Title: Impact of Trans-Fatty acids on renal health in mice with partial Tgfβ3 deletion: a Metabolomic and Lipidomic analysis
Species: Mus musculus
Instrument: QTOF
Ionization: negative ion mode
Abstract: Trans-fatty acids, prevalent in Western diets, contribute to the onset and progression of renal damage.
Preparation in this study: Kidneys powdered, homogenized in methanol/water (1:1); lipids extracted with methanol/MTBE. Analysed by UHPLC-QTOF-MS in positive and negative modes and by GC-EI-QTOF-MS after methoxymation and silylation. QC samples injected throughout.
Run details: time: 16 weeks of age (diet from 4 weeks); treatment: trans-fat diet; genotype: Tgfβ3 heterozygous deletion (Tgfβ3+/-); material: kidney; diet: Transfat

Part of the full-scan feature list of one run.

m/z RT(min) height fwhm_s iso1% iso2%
258.952 0.80 1.7e3 6 - -
570.172 0.80 1.7e3 6 - -
481.046 0.80 1.6e3 6 - -
399.900 0.80 1.5e3 6 - -
292.871 0.80 1.5e3 5 - -
236.020 0.80 1.5e3 7 - -
346.970 0.80 1.2e3 7 - -
452.153 0.80 1.1e3 9 - -
120.898 0.80 9.6e2 4 - -
363.926 0.81 3.9e3 6 34 71
660.167 0.81 3.8e3 7 53 -
305.919 0.81 3.5e3 7 - -
172.098 0.81 3.3e3 4 - -
267.943 0.81 3.1e3 8 - -
367.926 0.81 3.1e3 8 - -
157.843 0.81 2.8e3 6 - -
289.905 0.81 2.6e3 8 - -
148.908 0.81 2.6e3 8 - -
217.052 0.81 2.5e3 6 - -
291.901 0.81 2.2e3 8 - -
228.988 0.81 2.2e3 7 - -
269.955 0.81 2.0e3 6 - -
362.935 0.81 2.0e3 7 - -
125.097 0.81 1.9e3 9 - -
369.924 0.81 1.8e3 7 - -
142.875 0.81 1.7e3 7 - -
338.109 0.81 1.6e3 13 - -
239.015 0.81 1.2e3 7 - -
253.007 0.81 1.2e3 7 - -
361.930 0.81 1.1e3 4 - -
177.914 0.81 1.0e3 12 - -
439.942 0.81 1.0e3 4 - -
231.966 0.81 1.0e3 5 - -
117.055 0.81 1.0e3 4 - -
148.979 0.81 9.6e2 5 - -
187.098 0.83 3.9e3 6 - -
91.912 0.83 3.7e3 7 - -
414.165 0.83 3.0e3 4 - -
644.960 0.83 2.8e3 37 - -
180.917 0.83 2.4e3 5 - -
201.113 0.83 2.3e3 5 - -
118.899 0.83 2.0e3 6 - -
1010.026 0.83 1.8e3 7 - -
169.046 0.83 1.6e3 10 - -
194.989 0.83 1.4e3 7 - -
90.904 0.83 1.4e3 8 - -
239.018 0.83 1.3e3 14 - -
93.909 0.83 1.3e3 9 - -
68.996 0.83 1.2e3 17 - -
225.055 0.83 1.2e3 11 - -
385.049 0.83 1.1e3 4 - -
144.991 0.85 3.7e3 5 - -
132.867 0.85 3.4e3 11 - -
134.865 0.85 3.3e3 19 - -
382.002 0.85 2.8e3 5 - -
213.015 0.85 2.3e3 6 - -
144.959 0.85 2.1e3 6 - -
594.963 0.85 2.1e3 157 - -
172.989 0.85 1.9e3 9 - -
128.933 0.85 1.8e3 22 - -
171.102 0.85 1.7e3 7 - -
201.038 0.85 1.7e3 8 - -
105.019 0.85 1.6e3 10 - -
136.862 0.85 1.5e3 11 - -
629.135 0.85 1.5e3 15 - -
87.008 0.85 1.3e3 12 - -
386.061 0.85 1.1e3 6 - -
254.985 0.85 1.1e3 9 - -
255.066 0.85 1.0e3 11 - -
340.998 0.86 2.9e3 13 - -
342.004 0.86 1.7e3 11 - -
299.027 0.86 1.5e3 6 - -
165.979 0.86 1.4e3 4 - -
137.024 0.86 1.3e3 9 - -
197.060 0.88 3.2e3 11 - -
215.052 0.88 3.1e3 15 - -
514.284 0.88 2.6e3 10 34 -
333.076 0.88 2.4e3 13 - -
128.959 0.88 2.3e3 9 - -
401.019 0.88 2.1e3 12 - -
402.025 0.88 1.6e3 10 - -
329.233 0.88 1.2e3 6 - -
319.094 0.88 1.0e3 9 - -
374.956 0.88 1.0e3 11 - -
188.949 0.88 9.9e2 14 - -
147.068 0.88 9.9e2 7 - -
322.045 0.90 3.1e3 15 - -
210.912 0.90 1.7e3 26 - -
138.980 0.90 1.6e3 16 - -
227.071 0.90 1.5e3 8 - -
241.052 0.90 1.2e3 9 - -
235.926 0.90 9.5e2 5 - -
327.135 0.91 3.4e3 5 - -
417.073 0.91 3.0e3 8 31 -
262.972 0.91 1.5e3 6 - -
288.971 0.91 1.3e3 7 - -
465.980 0.91 1.3e3 6 - -
325.054 0.91 1.2e3 5 - -
94.994 0.91 1.2e3 13 - -
374.165 0.91 1.2e3 6 - -
